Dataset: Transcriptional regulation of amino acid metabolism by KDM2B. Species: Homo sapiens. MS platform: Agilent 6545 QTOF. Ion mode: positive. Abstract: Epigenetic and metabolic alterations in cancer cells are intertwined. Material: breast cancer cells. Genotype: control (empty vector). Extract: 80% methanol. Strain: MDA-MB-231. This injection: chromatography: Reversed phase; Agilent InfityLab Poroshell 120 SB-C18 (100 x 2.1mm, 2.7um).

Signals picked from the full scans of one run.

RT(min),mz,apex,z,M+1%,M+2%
0.12,102.0914,6.1e5,-,-,-
0.30,199.1796,1.8e5,-,-,-
0.33,102.1277,6.4e5,-,-,-
0.95,111.0232,1.7e5,-,-,-
0.97,302.1388,2.0e5,-,-,-
0.97,303.1474,2.0e5,-,-,-
0.97,125.0387,1.9e5,-,-,-
0.98,246.0889,4.1e5,-,-,-
0.98,245.0813,3.5e5,-,-,-
0.99,307.6519,9.3e5,-,-,-
0.99,291.6390,6.0e5,2,19,-
0.99,183.1408,4.9e5,2,19,-
0.99,287.1746,3.3e5,-,-,-
0.99,343.1437,2.0e5,2,26,-
1.00,102.6170,8.5e5,-,-,-
1.00,94.1038,3.3e5,-,-,-
1.00,230.1167,3.0e5,-,-,-
1.00,232.1799,2.6e5,-,-,-
1.00,199.1795,1.8e5,-,-,-
1.01,145.6071,1.1e6,-,-,-
1.01,271.1972,8.2e5,1,21,18
1.01,85.5907,2.5e5,-,-,-
1.02,230.9657,1.5e6,1,16,-
1.02,301.1459,1.2e6,2,23,-
1.02,174.1356,1.2e6,2,27,-
1.02,328.1194,7.2e5,1,30,24
1.02,263.9408,5.8e5,-,-,-
1.02,143.9967,5.1e5,-,-,-
1.02,325.6266,4.6e5,2,33,-
1.02,330.9293,4.0e5,-,-,-
1.02,262.9918,3.8e5,-,-,-
1.02,348.9404,3.4e5,-,-,-
1.02,200.7654,3.2e5,-,-,-
1.02,332.9626,3.1e5,-,-,-
1.02,344.0967,3.0e5,-,-,-
1.02,277.9561,2.9e5,-,-,-
1.02,314.9524,2.7e5,-,-,-
1.02,304.9687,2.3e5,-,-,-
1.02,385.1774,2.3e5,-,-,-
1.02,161.9690,2.2e5,-,-,-
1.02,254.0837,1.7e5,-,-,-
1.03,248.9762,1.5e6,-,-,-
1.03,153.0063,1.3e6,-,-,-
1.03,88.9905,1.1e6,-,-,-
1.03,110.0086,9.8e5,-,-,-
1.03,181.0012,9.8e5,-,-,-
1.03,114.9874,9.6e5,-,-,-
1.03,146.0295,7.5e5,-,-,-
1.03,214.9876,7.3e5,1,24,-
1.03,172.9784,7.2e5,-,-,-
1.03,161.0288,7.1e5,-,-,-
1.03,200.9722,6.9e5,1,20,37
1.03,125.9860,6.2e5,-,-,-
1.03,160.0449,5.9e5,-,-,-
1.03,286.9577,5.7e5,-,-,-
1.03,140.9519,5.6e5,-,-,-
1.03,300.9734,4.4e5,1,31,41
1.03,156.0136,4.4e5,-,-,-
1.03,174.9749,4.4e5,-,-,-
1.03,158.0121,3.8e5,-,-,-
1.03,180.0399,3.8e5,-,-,-
1.03,144.9474,3.4e5,-,-,-
1.03,400.9378,3.3e5,-,-,-
1.03,344.9458,3.3e5,-,-,-
1.03,346.9781,3.1e5,-,-,-
1.03,195.0169,2.9e5,-,-,-
1.03,287.9582,2.7e5,-,-,-
1.03,442.8769,2.7e5,-,-,-
1.03,176.9703,2.6e5,-,-,-
1.03,198.9390,2.4e5,-,-,-
1.03,171.9913,2.2e5,-,-,-
1.03,236.9580,2.1e5,-,-,-
1.03,311.1410,2.1e5,-,-,-
1.03,93.0219,1.9e5,-,-,-
1.03,193.0191,1.9e5,-,-,-
1.03,202.1908,1.9e5,-,-,-
1.05,268.9598,1.2e6,1,27,-
1.05,305.1468,6.1e5,-,-,-
1.05,266.9266,6.1e5,-,-,-
1.05,298.9524,3.2e5,-,-,-
1.05,109.0346,2.9e5,-,-,-
1.05,132.0765,2.8e5,-,-,-
1.05,307.1431,1.8e5,-,-,-
1.06,386.9242,1.2e6,1,35,-
1.06,454.9118,1.2e6,-,-,-
1.06,282.9748,8.9e5,-,-,-
1.06,402.9011,7.3e5,-,-,-
1.06,470.8892,7.1e5,-,-,-
1.06,284.9369,3.9e5,-,-,-
1.07,522.8987,7.8e5,-,-,-
1.07,170.9571,6.1e5,-,-,-
1.07,606.8622,4.9e5,-,-,-
1.07,538.8750,4.4e5,-,-,-
1.07,225.2040,3.9e5,-,-,-
1.08,492.8818,1.3e6,-,-,-
1.08,628.8559,1.3e6,1,28,-
1.08,168.1464,9.8e5,-,-,-
1.08,658.8725,9.6e5,-,-,-
1.08,794.8468,4.4e5,-,-,-
1.08,327.0502,4.0e5,-,-,-
1.09,786.8227,1.4e6,-,-,-
1.09,600.2832,8.7e5,1,33,-
1.09,191.0759,4.4e5,-,-,-
1.09,263.1458,3.4e5,-,-,-
1.09,259.0633,3.0e5,-,-,-
1.09,185.1148,1.9e5,-,-,-
1.10,435.3980,8.8e5,-,-,-
1.10,251.1591,8.6e5,-,-,-
1.10,218.1854,7.5e5,-,-,-
1.10,115.0366,6.1e5,-,-,-
1.10,160.1805,3.7e5,-,-,-
1.10,441.2964,3.7e5,-,-,-
1.10,293.1501,2.7e5,-,-,-
1.11,404.8467,1.5e6,-,-,-
1.11,186.9115,1.0e6,-,-,-
1.11,193.1307,9.3e5,-,-,-
1.11,124.9374,7.7e5,-,-,-
1.11,217.9256,6.1e5,-,-,-
1.11,166.9339,4.5e5,-,-,-
1.11,182.9014,4.5e5,-,-,-
1.11,82.0268,2.5e5,-,-,-
1.12,534.7340,9.3e5,-,-,-
1.12,144.9520,4.8e5,-,-,-
1.17,564.5832,7.0e5,-,-,-
1.17,570.6393,5.3e5,-,-,-
1.17,286.7706,4.8e5,-,-,-
1.17,686.5816,4.0e5,-,-,-
1.17,646.5685,3.7e5,-,-,-
1.17,788.4740,3.6e5,-,-,-
1.17,404.6846,3.4e5,-,-,-
1.17,808.4417,3.3e5,-,-,-
1.17,462.6427,2.7e5,-,-,-
1.17,704.5254,2.2e5,-,-,-
1.17,852.4699,1.9e5,-,-,-
1.18,296.8200,1.5e6,-,-,-
1.18,556.6416,1.5e6,-,-,-
1.18,492.6480,1.4e6,-,-,-
1.18,446.6694,1.4e6,-,-,-
1.18,466.7480,1.4e6,-,-,-
1.18,154.8799,1.4e6,-,-,-
1.18,336.8317,1.4e6,-,-,-
1.18,496.6861,1.3e6,-,-,-
1.18,616.5981,1.3e6,-,-,-
1.18,356.7760,1.2e6,-,-,-
1.18,560.6346,1.2e6,-,-,-
1.18,524.7059,1.2e6,-,-,-
1.18,298.8174,1.2e6,-,-,-
1.18,472.6922,1.2e6,-,-,-
1.18,614.5986,1.1e6,-,-,-
1.18,464.7511,1.1e6,-,-,-
1.18,618.5936,1.1e6,-,-,-
1.18,626.6260,1.1e6,-,-,-
1.18,574.6322,1.0e6,-,-,-
1.18,156.8771,9.9e5,-,-,-
1.18,414.7336,9.7e5,-,-,-
1.18,504.6281,8.9e5,-,-,-
1.18,608.5652,8.7e5,-,-,-
1.18,474.6891,8.6e5,-,-,-
1.18,582.6652,8.6e5,-,-,-
1.18,106.9506,8.5e5,-,-,-
1.18,684.5844,7.9e5,-,-,-
1.18,412.7371,7.8e5,-,-,-
1.18,676.5521,7.8e5,-,-,-
1.18,554.6451,7.7e5,-,-,-
1.18,734.5098,7.6e5,-,-,-
1.18,462.7787,7.5e5,-,-,-
1.18,526.7037,7.4e5,-,-,-
1.18,674.5543,7.3e5,-,-,-
1.18,470.6949,7.3e5,-,-,-
1.18,632.5931,7.3e5,-,-,-
1.18,530.6525,7.3e5,-,-,-
1.18,410.7648,7.3e5,-,-,-
1.18,114.8926,7.0e5,-,-,-
1.18,742.5432,6.8e5,-,-,-
1.18,792.4673,6.3e5,-,-,-
1.18,732.5121,6.2e5,-,-,-
1.18,416.7315,6.1e5,-,-,-
1.18,790.4716,5.8e5,-,-,-
1.18,642.6232,5.8e5,-,-,-
1.18,690.5541,5.6e5,-,-,-
1.18,802.4980,5.5e5,-,-,-
1.18,251.1589,5.1e5,-,-,-
1.18,580.6694,5.0e5,-,-,-
1.18,590.6069,4.8e5,-,-,-
1.18,666.5236,4.8e5,-,-,-
1.18,740.5457,4.6e5,-,-,-
1.18,288.7676,4.6e5,-,-,-
1.18,588.6100,4.6e5,-,-,-
1.18,794.4653,4.4e5,-,-,-
1.18,744.5403,4.3e5,-,-,-
1.18,692.5513,4.2e5,-,-,-
1.18,672.5583,4.2e5,-,-,-
1.18,806.4430,4.1e5,-,-,-
1.18,540.6790,4.0e5,-,-,-
1.18,648.5669,3.9e5,-,-,-
1.18,100.9170,3.9e5,-,-,-
1.18,736.5050,3.9e5,-,-,-
1.18,706.5262,3.8e5,-,-,-
1.18,638.6266,3.8e5,-,-,-
1.18,422.7656,3.8e5,-,-,-
